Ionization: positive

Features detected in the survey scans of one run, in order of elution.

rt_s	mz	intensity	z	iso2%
620	361.319	1.2e1	-	-
620	715.325	1.0e1	-	-
620	113.017	1.0e1	-	-
620	833.207	7.1e0	-	-
620	660.372	2.9e1	-	-
620	100.507	2.9e1	-	-
620	571.239	1.9e1	-	-
620	336.268	1.3e1	-	-
620	165.985	8.1e0	-	-
620	114.968	7.1e0	-	-
621	404.332	3.1e1	-	-
621	111.519	2.2e1	-	-
623	158.004	2.3e1	-	-
623	140.995	1.3e1	-	-
623	102.009	1.0e1	-	-
623	390.323	2.9e1	-	-
623	381.259	2.1e1	-	-
623	182.987	1.6e1	-	-
625	114.970	8.9e0	-	-
627	112.517	1.4e1	-	-
627	100.009	7.1e0	-	-
628	186.959	4.1e1	-	-
628	139.989	2.6e1	-	-
628	184.989	2.4e1	-	-
628	102.018	1.5e1	-	-
628	492.266	2.9e1	-	-
628	111.982	1.7e1	-	-
629	113.022	8.0e0	-	-
629	140.996	1.6e1	-	-
629	101.079	1.1e1	-	-
630	182.980	2.1e1	-	-
630	154.993	1.4e1	-	-
630	169.978	1.6e1	-	-
631	130.966	3.7e1	-	-
631	258.890	1.0e1	-	-
631	286.622	9.1e0	-	-
631	114.973	1.1e1	-	-
632	241.884	2.0e1	-	-
632	112.515	1.3e1	-	-
632	111.986	2.1e1	-	-
633	115.966	2.4e1	-	-
633	243.887	1.0e1	-	-
635	659.357	2.9e1	-	-
635	366.147	2.1e1	-	-
635	111.523	1.8e1	-	-
635	171.997	1.1e1	-	-
635	102.089	7.6e0	-	-
635	101.067	6.1e0	-	-
635	705.326	4.5e1	1	-
635	186.961	3.5e1	-	-
635	571.242	1.8e1	-	-
636	701.337	4.2e1	-	-
636	704.325	3.6e1	-	-
636	368.147	2.7e1	2	-
636	497.303	3.6e1	-	-
636	733.291	2.8e1	-	-
636	158.004	2.6e1	-	-
636	595.284	2.2e1	-	-
637	677.381	2.6e1	-	-
637	285.128	1.2e1	-	-
637	229.146	1.0e1	-	-
637	673.290	7.1e0	-	-
637	128.954	4.1e1	-	-
637	358.149	1.3e1	-	-
637	772.292	9.1e0	-	-
638	128.952	3.4e1	-	-
638	115.962	1.6e1	-	-
638	241.888	1.4e1	-	-
639	367.640	1.7e1	-	-
639	293.215	1.4e1	-	-
640	115.967	2.6e1	-	-
640	113.016	1.4e1	-	-
640	111.982	1.9e1	-	-
640	469.316	7.1e0	-	-
641	169.976	9.1e0	-	-
641	478.290	1.5e1	-	-
641	141.002	1.4e1	-	-
641	171.999	6.1e0	-	-
642	117.956	9.1e0	-	-
643	412.198	1.7e1	-	-
643	145.959	1.3e1	-	-
643	617.228	1.3e1	-	-
643	540.299	1.0e1	-	-
643	102.009	8.8e0	-	-
644	141.960	4.6e1	-	-
644	139.989	3.6e1	-	-
644	113.011	1.1e1	-	-
644	100.013	8.9e0	-	-
644	145.930	7.1e0	-	-
644	149.950	6.1e0	-	-
645	520.310	5.2e1	-	-
645	184.985	3.2e1	-	-
645	169.979	1.3e1	-	-
646	143.962	2.1e1	-	-
646	159.965	1.6e1	-	-
646	101.072	1.0e1	-	-
646	102.014	8.1e0	-	-
648	154.990	2.1e1	-	-
648	145.926	8.1e0	-	-
649	520.267	4.3e1	-	-
649	128.951	3.6e1	-	-
649	158.002	2.6e1	-	-
649	112.518	1.7e1	-	-
649	171.996	1.1e1	-	-
650	141.960	5.0e1	-	-
650	130.011	1.7e1	-	-
650	182.984	1.5e1	-	-
650	117.959	1.3e1	-	-
650	114.972	8.0e0	-	-
651	184.989	2.6e1	-	-
652	184.984	2.5e1	-	-
653	241.884	2.5e1	-	-
653	171.992	7.1e0	-	-
654	521.253	7.1e0	-	-
654	115.965	2.6e1	-	-
655	139.988	3.5e1	-	-
655	130.967	3.4e1	-	-
655	101.070	1.3e1	-	-
655	117.965	1.1e1	-	-
656	182.194	6.1e0	-	-
656	158.007	2.1e1	-	-
657	102.091	6.1e0	-	-
658	169.976	1.5e1	-	-
658	101.073	7.1e0	-	-
659	182.187	6.1e0	-	-
659	348.140	1.6e1	-	-
660	141.961	5.2e1	-	-
660	141.959	5.2e1	-	-
660	577.266	2.1e1	-	-
660	351.153	1.5e1	-	-
660	130.004	1.2e1	-	-
660	330.129	9.1e0	-	-
661	101.512	1.0e1	-	-
661	114.015	6.1e0	-	-
662	241.887	2.0e1	-	-
662	101.068	7.1e0	-	-
663	102.010	6.8e0	-	-
663	165.977	1.1e1	-	-
663	101.063	6.5e0	-	-
664	154.990	1.6e1	-	-
664	145.958	1.2e1	-	-
664	125.973	8.1e0	-	-
665	159.968	1.1e1	-	-
666	184.989	2.3e1	-	-
666	149.947	7.1e0	-	-
666	158.000	2.3e1	-	-
666	335.260	1.0e1	-	-
667	112.519	1.7e1	-	-
667	140.979	1.3e1	-	-
667	165.986	1.3e1	-	-
668	505.257	5.5e1	-	-
668	110.018	4.1e1	-	-
668	558.173	3.0e1	-	-
668	155.987	9.1e0	-	-
669	114.972	7.1e0	-	-
669	102.090	7.1e0	-	-
670	487.244	5.5e1	-	-
670	101.507	1.0e1	-	-
670	101.006	8.1e0	-	-
670	281.087	8.1e0	-	-
670	115.969	2.5e1	-	-
670	111.979	1.3e1	-	-
670	563.175	6.8e0	-	-
671	334.241	5.4e1	-	-
671	130.970	3.1e1	-	-
671	528.228	9.1e0	-	-
671	158.005	2.4e1	-	-
671	112.957	1.3e1	-	-
672	153.983	9.1e0	-	-
673	111.521	2.9e1	-	-
673	115.965	2.9e1	-	-
673	102.094	8.0e0	-	-
673	125.973	9.1e0	-	-
674	159.971	1.0e1	-	-
674	169.973	1.0e1	-	-
675	139.990	3.7e1	-	-
675	114.976	1.0e1	-	-
675	102.015	6.1e0	-	-
675	143.960	2.3e1	-	-
675	289.628	7.1e0	-	-
675	110.522	6.1e0	-	-
676	113.016	1.5e1	-	-
676	184.086	8.1e0	-	-
676	159.965	7.1e0	-	-
676	542.314	1.7e1	-	-
677	287.627	1.5e1	-	-
677	117.962	1.2e1	-	-
677	128.954	3.0e1	-	-
677	535.235	7.1e0	-	-
678	561.265	2.7e1	-	-
678	140.995	1.5e1	-	-
678	581.272	1.3e1	-	-
678	223.995	1.0e1	-	-
678	101.077	8.1e0	-	-
678	633.205	3.7e1	-	-
678	130.011	1.5e1	-	-
678	223.989	1.0e1	-	-
679	601.256	1.3e1	-	-
679	240.099	1.3e1	-	-
679	241.892	1.3e1	-	-
679	156.983	6.1e0	-	-
680	354.274	3.3e1	-	-
680	632.185	2.2e1	-	-
680	130.966	2.1e1	-	-
680	636.206	1.6e1	-	-
680	634.210	1.1e1	-	-
680	186.965	2.6e1	-	-
680	158.002	2.2e1	-	-
680	505.239	6.1e0	-	-
681	580.277	3.8e1	-	-
681	498.313	1.3e1	-	-
681	580.285	4.5e1	-	-
681	112.958	9.2e0	-	-
681	100.013	9.1e0	-	-
682	102.013	7.1e0	-	-
682	261.221	3.7e1	-	-
682	184.984	2.3e1	-	-
682	141.000	1.1e1	-	-
683	497.316	4.1e1	-	-
683	111.520	3.0e1	-	-
683	337.279	2.2e1	-	-
683	482.321	1.9e1	-	-
683	241.881	1.6e1	-	-
683	521.344	1.0e1	-	-
685	154.999	1.7e1	-	-
685	111.984	9.4e0	-	-
686	139.987	4.4e1	-	-
687	140.994	1.4e1	-	-
688	130.968	2.7e1	-	-
688	156.996	1.4e1	-	-
688	488.250	4.5e1	-	-
688	115.969	2.2e1	-	-
688	334.249	1.9e1	-	-
688	117.963	1.3e1	-	-
689	101.071	1.3e1	-	-
689	506.263	1.2e1	-	-
689	114.968	6.2e0	-	-
690	559.167	2.1e1	-	-
690	275.202	1.8e1	-	-
690	505.250	3.1e1	-	-
690	558.172	2.9e1	-	-
690	140.997	1.7e1	-	-
690	145.951	1.4e1	-	-
690	1012.512	7.1e0	-	-
691	507.274	4.8e1	-	-
691	112.958	1.0e1	-	-
691	500.276	9.1e0	-	-
691	542.321	3.6e1	-	-
691	489.253	3.4e1	-	-
692	412.207	3.4e1	-	-
692	288.628	2.3e1	-	-
692	100.509	3.5e1	-	-
692	565.179	1.0e1	-	-
692	541.259	9.1e0	-	-
693	1024.589	1.2e1	-	-
694	100.011	1.0e1	-	-
694	130.969	2.1e1	-	-
694	619.245	1.6e1	-	-
694	241.882	1.3e1	-	-
696	128.951	2.5e1	-	-
696	130.007	1.3e1	-	-
696	355.282	1.3e1	-	-
696	286.125	1.1e1	-	-
696	169.974	7.1e0	-	-
696	533.341	1.8e1	-	-
696	561.380	1.4e1	-	-
696	405.265	9.8e0	-	-
696	570.240	9.8e0	-	-
696	636.199	8.1e0	-	-
697	115.964	2.8e1	-	-
697	113.015	2.1e1	-	-
697	579.283	5.4e1	-	-
697	568.232	2.9e1	-	-
697	102.014	6.5e0	-	-
697	114.015	6.3e0	-	-
697	229.138	6.1e0	-	-
698	497.314	2.9e1	-	-
698	539.283	1.7e1	-	-
698	571.237	1.5e1	-	-
698	101.071	1.3e1	-	-
698	309.197	8.1e0	-	-
698	634.166	7.0e0	-	-
698	569.242	2.5e1	-	-
698	112.517	1.9e1	-	-
698	243.215	1.8e1	-	-
698	311.036	1.2e1	-	-
699	538.298	3.6e1	-	-
699	580.284	2.5e1	-	-
699	144.978	6.1e0	-	-
700	112.956	1.1e1	-	-
700	125.977	7.1e0	-	-
701	313.908	7.2e0	-	-
702	111.518	2.5e1	-	-
702	140.953	7.1e0	-	-
702	337.278	5.5e1	-	-
702	115.968	2.0e1	-	-
703	130.966	2.1e1	-	-
703	184.986	3.1e1	-	-
703	169.985	1.1e1	-	-
704	143.960	2.3e1	-	-
705	101.504	6.1e0	-	-
705	139.989	5.0e1	-	-
705	113.014	1.4e1	-	-
706	184.990	3.3e1	-	-
706	156.997	8.8e0	-	-
706	130.968	3.4e1	-	-
707	115.964	2.9e1	-	-
707	520.343	7.1e0	-	-
707	243.889	1.2e1	-	-
707	335.154	1.2e1	-	-
707	117.962	1.2e1	-	-
708	186.961	3.0e1	-	-
708	523.277	2.0e1	-	-
708	101.507	1.0e1	-	-
708	1102.564	6.1e0	2	-
709	100.507	3.7e1	-	-
709	1103.812	1.3e1	-	-
710	141.962	5.2e1	-	-
710	111.520	2.7e1	-	-
710	156.990	9.1e0	-	-
710	102.091	6.1e0	-	-
711	100.962	8.1e0	-	-
711	241.883	2.2e1	-	-
712	101.505	1.1e1	-	-
712	124.962	7.1e0	-	-
712	152.995	6.1e0	-	-
712	143.963	2.9e1	-	-
712	101.067	1.0e1	-	-
712	114.013	7.1e0	-	-
713	102.013	7.4e0	-	-
713	102.126	6.1e0	-	-
713	241.889	2.2e1	-	-
714	139.986	3.8e1	-	-
714	471.246	2.5e1	-	-
714	115.962	2.4e1	-	-
714	704.515	1.7e1	-	-
714	709.528	7.1e0	-	-
715	660.476	2.2e1	-	-
715	115.968	2.6e1	-	-
715	140.996	2.3e1	-	-
715	117.959	1.0e1	-	-
715	126.965	8.1e0	-	-
716	158.004	2.4e1	-	-
716	100.010	1.2e1	-	-
716	508.280	1.3e1	-	-
716	112.964	1.0e1	-	-
717	253.049	7.1e0	-	-
717	241.885	1.8e1	-	-
717	490.261	1.3e1	-	-
717	621.424	1.0e1	-	-
718	139.990	4.8e1	-	-
719	617.455	1.1e1	-	-
719	572.435	4.4e1	-	-
719	112.514	2.2e1	-	-
719	350.308	6.8e0	-	-
720	156.993	7.8e0	-	-
720	556.438	1.8e1	-	-
720	130.966	1.3e1	-	-
720	117.964	1.0e1	-	-
721	158.963	5.5e1	-	-
721	512.406	3.0e1	-	-
721	101.070	1.3e1	-	-
721	511.383	2.1e1	-	-
721	499.395	1.2e1	-	-
722	186.964	3.3e1	-	-
722	182.973	2.5e1	-	-
722	101.006	7.1e0	-	-
723	313.239	4.9e1	-	-
723	467.358	3.4e1	-	-
723	112.518	2.0e1	-	-
723	503.352	8.1e0	-	-
723	423.331	5.6e1	-	-
723	489.336	3.9e1	-	-
724	143.959	3.3e1	-	-
724	138.971	1.0e1	-	-
725	467.354	4.3e1	-	-
725	402.293	4.1e1	-	-
725	468.393	5.4e1	-	-
726	371.276	2.7e1	-	-
726	367.326	1.3e1	-	-
726	110.018	3.4e1	-	-
726	381.336	3.3e1	-	-
726	411.352	2.4e1	-	-
727	394.350	1.9e1	-	-
727	393.325	1.7e1	-	-
727	130.009	9.1e0	-	-
727	149.961	6.1e0	-	-
728	115.964	2.4e1	-	-
728	117.961	1.2e1	-	-
728	171.986	7.1e0	-	-
728	178.991	7.1e0	-	-
729	415.302	3.0e1	-	-
729	305.276	1.1e1	-	-
729	620.407	9.1e0	-	-
729	130.005	8.1e0	-	-
730	101.065	9.6e0	-	-
730	455.290	2.8e1	-	-
730	101.509	7.1e0	-	-
731	182.969	2.9e1	-	-
731	130.011	1.0e1	-	-
